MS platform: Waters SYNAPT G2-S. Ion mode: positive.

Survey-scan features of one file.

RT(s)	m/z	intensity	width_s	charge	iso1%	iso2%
120	206.119	1.1e3	5	-	-	-
120	243.065	6.6e2	6	-	-	-
120	249.124	5.7e2	7	-	-	-
121	109.102	7.1e3	4	-	-	-
121	303.154	5.1e3	4	-	-	-
121	170.081	4.4e3	4	-	-	-
121	151.112	4.1e3	4	-	-	-
121	123.117	3.5e3	5	-	-	-
121	325.137	2.4e3	7	-	-	-
121	342.191	2.2e3	5	-	-	-
121	103.055	2.1e3	3	-	-	-
121	285.145	1.8e3	5	-	-	-
121	153.055	1.8e3	3	-	-	-
121	303.137	1.6e3	6	-	-	-
121	132.102	1.6e3	3	-	-	-
121	195.076	1.5e3	6	-	-	-
121	257.150	1.1e3	4	-	-	-
121	257.129	1.0e3	8	-	-	-
121	427.195	9.6e2	10	-	-	-
121	235.133	9.6e2	21	-	-	-
121	261.149	7.4e2	16	-	-	-
121	197.129	6.4e2	5	-	-	-
121	439.158	6.2e2	7	-	-	-
121	159.082	4.9e2	15	-	-	-
121	187.112	4.0e2	7	-	-	-
122	131.050	4.7e3	4	-	-	-
122	192.066	4.3e3	3	-	-	-
122	196.097	2.8e3	5	-	-	-
122	236.091	2.6e3	8	-	-	-
122	283.115	1.7e3	6	-	-	-
122	207.101	1.7e3	7	-	-	-
122	139.112	9.5e2	8	-	-	-
122	204.102	9.4e2	6	-	-	-
122	195.101	8.6e2	17	-	-	-
122	205.122	7.6e2	23	-	-	-
122	436.217	6.4e2	7	-	-	-
122	221.080	5.6e2	19	-	-	-
123	255.134	7.5e3	5	-	-	-
123	126.092	4.9e3	5	-	-	-
123	192.102	2.3e3	4	-	-	-
123	319.127	1.9e3	5	-	-	-
123	206.082	1.4e3	6	-	-	-
123	302.195	1.3e3	9	-	-	-
123	217.122	1.0e3	9	-	-	-
123	390.115	7.0e2	4	-	-	-
123	293.136	5.5e2	13	-	-	-
123	399.163	5.0e2	13	-	-	-
124	242.139	6.9e3	4	-	-	-
124	294.144	4.7e3	6	-	-	-
124	210.111	4.7e3	5	-	-	-
124	118.066	3.9e3	4	-	-	-
124	264.121	3.6e3	5	1	14	-
124	144.044	3.3e3	6	-	-	-
124	594.367	3.1e3	4	-	-	-
124	137.096	1.7e3	7	-	-	-
124	252.121	1.6e3	7	-	-	-
124	170.118	1.5e3	7	-	-	-
124	268.119	1.5e3	5	-	-	-
124	280.120	1.4e3	7	-	-	-
124	230.139	1.3e3	4	-	-	-
124	241.105	1.1e3	10	-	-	-
124	269.134	1.1e3	9	-	-	-
124	327.158	1.1e3	5	-	-	-
124	262.108	9.3e2	11	-	-	-
124	644.182	8.5e2	5	-	-	-
124	152.108	8.5e2	4	-	-	-
124	260.094	5.0e2	6	-	-	-
124	206.128	5.0e2	6	-	-	-
124	245.129	4.8e2	13	-	-	-
125	128.050	5.7e3	3	-	-	-
125	280.165	3.8e3	6	-	-	-
125	428.137	3.3e3	3	-	-	-
125	267.121	2.6e3	9	-	-	-
125	239.090	1.7e3	4	-	-	-
125	193.086	1.7e3	6	-	-	-
125	174.055	1.6e3	6	-	-	-
125	224.128	1.0e3	7	-	-	-
125	311.160	9.5e2	7	-	-	-
125	246.114	7.8e2	12	-	-	-
125	144.102	4.4e2	31	-	-	-
125	283.132	4.0e2	11	-	-	-
126	216.063	7.4e3	4	-	-	-
126	209.117	7.0e3	4	-	-	-
126	194.081	6.6e3	4	-	-	-
126	265.155	6.5e3	5	-	-	-
126	274.108	6.2e3	3	-	-	-
126	225.110	6.2e3	3	-	-	-
126	187.123	5.5e3	3	-	-	-
126	253.155	4.6e3	4	-	-	-
126	149.096	4.6e3	5	-	-	-
126	191.107	4.5e3	5	-	-	-
126	329.153	4.0e3	5	-	-	-
126	249.111	3.6e3	5	1	19	-
126	353.084	3.6e3	6	-	-	-
126	227.128	3.5e3	4	-	-	-
126	120.081	2.8e3	4	-	-	-
126	167.107	2.2e3	7	-	-	-
126	131.086	2.2e3	5	-	-	-
126	135.044	1.6e3	4	-	-	-
126	107.086	1.6e3	16	-	-	-
126	288.125	1.5e3	6	-	-	-
126	240.124	1.4e3	7	-	-	-
126	266.102	1.3e3	5	-	-	-
126	253.142	9.1e2	12	-	-	-
126	148.076	7.6e2	8	-	-	-
126	269.137	7.0e2	22	-	-	-
126	214.107	4.7e2	7	-	-	-
127	248.090	6.0e3	4	-	-	-
127	289.071	4.1e3	5	-	-	-
127	150.092	3.8e3	11	-	-	-
127	154.123	3.7e3	5	-	-	-
127	219.102	3.5e3	3	-	-	-
127	197.117	2.8e3	4	-	-	-
127	163.112	2.7e3	6	-	-	-
127	223.144	2.2e3	6	-	-	-
127	162.092	2.0e3	5	-	-	-
127	121.102	1.9e3	6	-	-	-
127	135.117	1.7e3	5	-	-	-
127	322.176	1.7e3	5	-	-	-
127	189.091	1.6e3	6	-	-	-
127	145.102	1.6e3	9	-	-	-
127	145.049	1.4e3	7	-	-	-
127	222.111	1.4e3	7	-	-	-
127	122.060	1.2e3	7	-	-	-
127	237.113	1.2e3	5	-	-	-
127	325.126	6.1e2	17	-	-	-
127	341.119	5.5e2	9	-	-	-
127	175.148	5.1e2	9	-	-	-
128	202.098	4.1e3	5	-	-	-
128	168.102	2.0e3	3	-	-	-
128	225.159	1.9e3	4	-	-	-
128	189.058	1.7e3	8	-	-	-
128	209.153	1.6e3	8	-	-	-
128	189.102	1.5e3	9	-	-	-
128	365.156	1.1e3	7	-	-	-
128	161.096	9.7e2	23	-	-	-
128	233.119	9.1e2	12	-	-	-
128	1083.243	5.7e2	8	-	-	-
128	129.069	5.6e2	10	-	-	-
128	382.116	5.5e2	6	-	-	-
128	441.152	5.1e2	9	-	-	-
128	231.101	4.1e2	18	-	-	-
129	170.097	7.7e3	4	-	-	-
129	234.149	4.3e3	4	-	-	-
129	211.144	2.9e3	5	-	-	-
129	144.081	2.2e3	5	-	-	-
129	159.101	1.3e3	6	-	-	-
129	279.170	1.2e3	11	-	-	-
129	309.131	9.6e2	15	-	-	-
129	1083.442	9.3e2	8	-	-	-
129	155.071	6.9e2	13	-	-	-
131	423.198	4.9e3	4	-	-	-
131	147.044	4.1e3	5	-	-	-
131	147.080	1.9e3	8	-	-	-
131	277.118	1.3e3	5	-	-	-
131	251.090	8.7e2	15	-	-	-
131	223.133	7.7e2	20	-	-	-
131	164.108	7.4e2	9	-	-	-
131	225.148	5.9e2	7	-	-	-
131	287.055	5.8e2	14	-	-	-
132	316.212	5.4e3	6	-	-	-
132	196.095	4.8e3	3	-	-	-
132	245.096	1.8e3	3	-	-	-
133	198.113	6.7e3	6	1	14	-
133	239.139	5.1e3	3	-	-	-
133	194.190	4.7e3	3	-	-	-
133	380.171	4.6e3	4	-	-	-
133	192.102	4.1e3	4	-	-	-
133	279.134	3.5e3	6	-	-	-
133	141.091	2.3e3	4	-	-	-
133	238.144	2.2e3	7	-	-	-
133	252.121	2.2e3	8	-	-	-
133	134.097	2.0e3	6	-	-	-
133	355.172	1.9e3	4	-	-	-
133	463.255	1.8e3	16	1	35	-
133	123.081	1.6e3	9	-	-	-
133	155.107	8.3e2	4	-	-	-
133	209.128	7.8e2	9	-	-	-
133	132.102	7.5e2	5	-	-	-
133	171.102	7.5e2	7	-	-	-
133	387.125	7.0e2	8	-	-	-
133	221.129	6.0e2	6	-	-	-
133	231.138	4.0e2	15	-	-	-
134	592.297	5.0e3	18	1	29	8
134	193.122	2.9e3	4	-	-	-
134	133.102	2.7e3	5	-	-	-
134	165.091	2.5e3	7	-	-	-
134	351.142	2.1e3	3	-	-	-
134	684.213	2.1e3	4	-	-	-
134	345.150	1.9e3	5	-	-	-
134	193.086	1.9e3	7	-	-	-
134	211.132	1.7e3	4	-	-	-
134	251.126	1.6e3	7	-	-	-
134	225.160	1.5e3	4	-	-	-
134	175.112	1.5e3	4	-	-	-
134	147.117	1.2e3	15	-	-	-
134	265.106	1.2e3	4	-	-	-
134	365.117	1.2e3	4	-	-	-
134	371.130	1.0e3	8	-	-	-
134	211.095	9.6e2	9	-	-	-
134	181.050	9.0e2	9	-	-	-
134	323.159	5.9e2	4	-	-	-
134	316.121	4.3e2	16	-	-	-
135	250.143	3.7e3	3	-	-	-
135	152.108	2.4e3	6	-	-	-
135	307.114	2.2e3	5	-	-	-
135	373.148	2.0e3	3	-	-	-
135	176.107	1.9e3	4	-	-	-
135	440.189	1.7e3	6	1	33	-
135	223.094	1.6e3	4	-	-	-
135	160.076	1.3e3	5	-	-	-
135	254.139	8.6e2	4	-	-	-
135	344.153	7.6e2	7	-	-	-
135	297.167	7.6e2	8	-	-	-
136	109.065	7.1e3	4	-	-	-
136	122.027	2.6e3	4	-	-	-
136	164.038	2.4e3	3	-	-	-
136	153.090	2.3e3	4	-	-	-
136	344.206	2.2e3	10	-	-	-
136	197.117	1.7e3	4	-	-	-
136	207.101	1.1e3	12	-	-	-
136	189.113	7.7e2	7	-	-	-
136	247.096	6.5e2	11	-	-	-
136	281.136	4.5e2	11	-	-	-
137	306.131	3.8e3	3	-	-	-
137	351.137	3.8e3	4	1	22	-
137	215.084	2.1e3	4	-	-	-
137	274.108	2.0e3	4	-	-	-
137	165.127	2.0e3	4	-	-	-
137	191.107	1.9e3	6	-	-	-
137	253.119	9.4e2	10	-	-	-
137	301.120	7.4e2	6	-	-	-
137	162.022	6.7e2	12	-	-	-
137	283.168	6.4e2	6	-	-	-
137	247.132	4.4e2	20	-	-	-
137	286.109	4.0e2	7	-	-	-
138	121.029	5.3e3	3	-	-	-
138	327.202	4.4e3	3	-	-	-
138	503.122	3.6e3	4	-	-	-
138	187.087	3.5e3	3	-	-	-
138	212.128	1.9e3	6	-	-	-
138	200.128	1.5e3	5	-	-	-
138	357.152	1.2e3	6	-	-	-
138	269.173	1.0e3	8	-	-	-
138	239.126	1.0e3	9	-	-	-
138	285.076	7.9e2	6	-	-	-
138	176.071	7.5e2	4	-	-	-
138	159.117	5.9e2	34	-	-	-
138	290.102	4.3e2	5	-	-	-
139	139.075	3.8e3	4	-	-	-
139	126.067	2.6e3	3	-	-	-
139	282.131	1.7e3	5	-	-	-
139	167.070	1.5e3	5	-	-	-
139	120.045	8.3e2	4	-	-	-
139	192.066	8.2e2	8	-	-	-
139	166.123	6.4e2	4	-	-	-
139	181.123	5.4e2	18	-	-	-
139	265.143	4.1e2	6	-	-	-
140	326.196	4.3e3	6	-	-	-
140	328.211	2.4e3	5	-	-	-
140	251.128	2.3e3	4	-	-	-
140	146.060	2.0e3	7	-	-	-
140	123.044	1.8e3	5	-	-	-
140	285.131	1.5e3	5	-	-	-
140	188.107	9.5e2	10	-	-	-
140	467.163	5.7e2	7	-	-	-
141	455.094	5.4e3	4	-	-	-
141	433.112	5.2e3	4	-	-	-
141	554.221	3.2e3	3	-	-	-
141	331.153	2.2e3	3	-	-	-
141	163.039	1.8e3	6	-	-	-
141	293.148	1.3e3	11	-	-	-
141	162.091	1.3e3	7	-	-	-
141	349.122	1.0e3	5	-	-	-
141	300.180	9.3e2	3	-	-	-
141	412.142	8.2e2	6	-	-	-
141	219.102	7.9e2	5	-	-	-
141	233.117	7.3e2	7	-	-	-
141	263.164	5.5e2	4	-	-	-
142	136.076	1.1e3	7	-	-	-
142	281.117	9.8e2	3	-	-	-
142	211.170	6.2e2	9	-	-	-
144	568.202	3.5e3	3	-	-	-
144	275.100	1.7e3	3	-	-	-
144	162.055	1.3e3	4	-	-	-
144	573.155	1.1e3	3	-	-	-
144	195.101	1.1e3	9	-	-	-
144	221.077	8.4e2	5	-	-	-
144	265.153	6.3e2	18	-	-	-
144	205.086	4.7e2	20	-	-	-
145	180.139	6.3e3	5	-	-	-
145	109.101	5.5e3	5	-	-	-
145	111.081	5.2e3	5	-	-	-
145	170.082	3.2e3	7	-	-	-
145	151.112	3.0e3	5	-	-	-
145	425.178	2.5e3	7	-	-	-
145	123.117	2.5e3	5	-	-	-
145	442.172	1.5e3	6	-	-	-
145	253.105	1.4e3	4	-	-	-
145	328.177	1.4e3	12	-	-	-
145	207.065	1.4e3	5	-	-	-
145	246.110	1.2e3	6	-	-	-
145	427.192	1.2e3	7	-	-	-
145	168.102	1.2e3	4	-	-	-
145	288.088	9.1e2	5	-	-	-
145	299.093	8.3e2	4	-	-	-
145	251.164	5.2e2	19	-	-	-
145	238.109	4.6e2	4	-	-	-
146	175.148	3.5e3	5	-	-	-
146	289.070	1.8e3	8	-	-	-
146	131.050	1.6e3	4	-	-	-
146	135.044	1.5e3	8	-	-	-
146	258.115	9.9e2	6	-	-	-
146	214.143	9.0e2	4	-	-	-
146	284.095	8.1e2	7	-	-	-
146	177.127	7.7e2	7	-	-	-
146	193.159	5.8e2	6	-	-	-
147	301.070	7.2e3	4	-	-	-
147	243.065	3.7e3	4	-	-	-
147	215.071	3.6e3	5	-	-	-
147	242.139	3.4e3	6	-	-	-
147	485.047	3.2e3	5	-	-	-
147	270.170	2.3e3	6	-	-	-
147	293.042	1.0e3	6	-	-	-
147	239.089	7.9e2	15	-	-	-
147	201.124	5.6e2	10	-	-	-
148	224.128	5.1e3	5	-	-	-
148	182.129	4.2e3	5	-	-	-
148	264.120	4.2e3	5	1	16	-
148	149.096	4.0e3	8	-	-	-
148	426.175	3.4e3	7	1	21	-
148	127.112	3.3e3	5	-	-	-
148	425.170	1.1e3	6	-	-	-
148	178.123	9.4e2	8	-	-	-
148	288.122	6.0e2	8	-	-	-
149	190.123	7.0e3	10	1	14	-
149	226.155	6.7e3	4	-	-	-
149	255.065	4.5e3	3	1	23	-
149	241.105	3.6e3	4	1	16	-
149	401.182	1.5e3	5	-	-	-
149	120.081	8.3e2	6	-	-	-
149	155.107	7.2e2	10	-	-	-
149	337.160	7.0e2	16	-	-	-
149	169.086	6.1e2	11	-	-	-
149	408.164	5.7e2	4	-	-	-
149	322.167	5.3e2	7	-	-	-
150	178.087	2.7e3	12	-	-	-
150	150.092	2.1e3	10	-	-	-
150	369.152	1.8e3	4	-	-	-
150	174.092	1.6e3	13	-	-	-
150	132.081	1.3e3	10	-	-	-
150	355.172	8.0e2	5	-	-	-
150	249.148	7.3e2	16	-	-	-
150	325.177	6.7e2	14	-	-	-
150	304.119	5.7e2	8	-	-	-
151	181.086	2.0e3	4	-	-	-
151	223.096	1.8e3	4	-	-	-
151	243.121	1.3e3	3	-	-	-
151	246.074	8.0e2	7	-	-	-
151	423.158	7.5e2	13	-	-	-
151	217.122	5.8e2	32	-	-	-
151	279.159	5.4e2	24	-	-	-
151	311.183	5.1e2	7	-	-	-
151	228.159	4.2e2	10	-	-	-
152	449.107	8.0e3	3	-	-	-
152	148.040	5.9e3	4	-	-	-
152	212.128	5.4e3	4	1	16	-
152	373.146	3.7e3	5	-	-	-
152	471.090	2.7e3	3	-	-	-
152	383.163	2.7e3	10	-	-	-
152	212.060	2.1e3	4	-	-	-
152	282.132	2.1e3	4	-	-	-
152	156.066	1.6e3	4	-	-	-
152	287.091	1.5e3	4	-	-	-
152	218.077	1.4e3	4	-	-	-
152	313.161	1.3e3	6	-	-	-
152	166.123	1.0e3	6	-	-	-
152	197.116	9.1e2	4	-	-	-
152	268.096	7.7e2	3	-	-	-
152	260.092	7.2e2	4	-	-	-
152	441.188	7.0e2	5	-	-	-
152	310.133	6.3e2	6	-	-	-
152	229.119	6.1e2	12	-	-	-
152	259.095	5.5e2	8	-	-	-
152	200.128	5.2e2	4	-	-	-
152	312.148	5.0e2	6	-	-	-
152	129.070	4.5e2	11	-	-	-
153	242.139	3.3e3	4	-	-	-
153	220.097	2.9e3	5	-	-	-
153	477.102	2.6e3	4	-	-	-
153	192.102	1.6e3	8	-	-	-
153	301.071	1.6e3	4	-	-	-
153	139.112	1.2e3	5	-	-	-
153	307.166	8.8e2	4	-	-	-
153	315.143	7.9e2	4	-	-	-
153	272.093	6.9e2	5	-	-	-
153	401.118	6.8e2	4	-	-	-
153	134.097	4.8e2	5	-	-	-
153	123.044	4.6e2	6	-	-	-
153	179.090	4.1e2	14	-	-	-
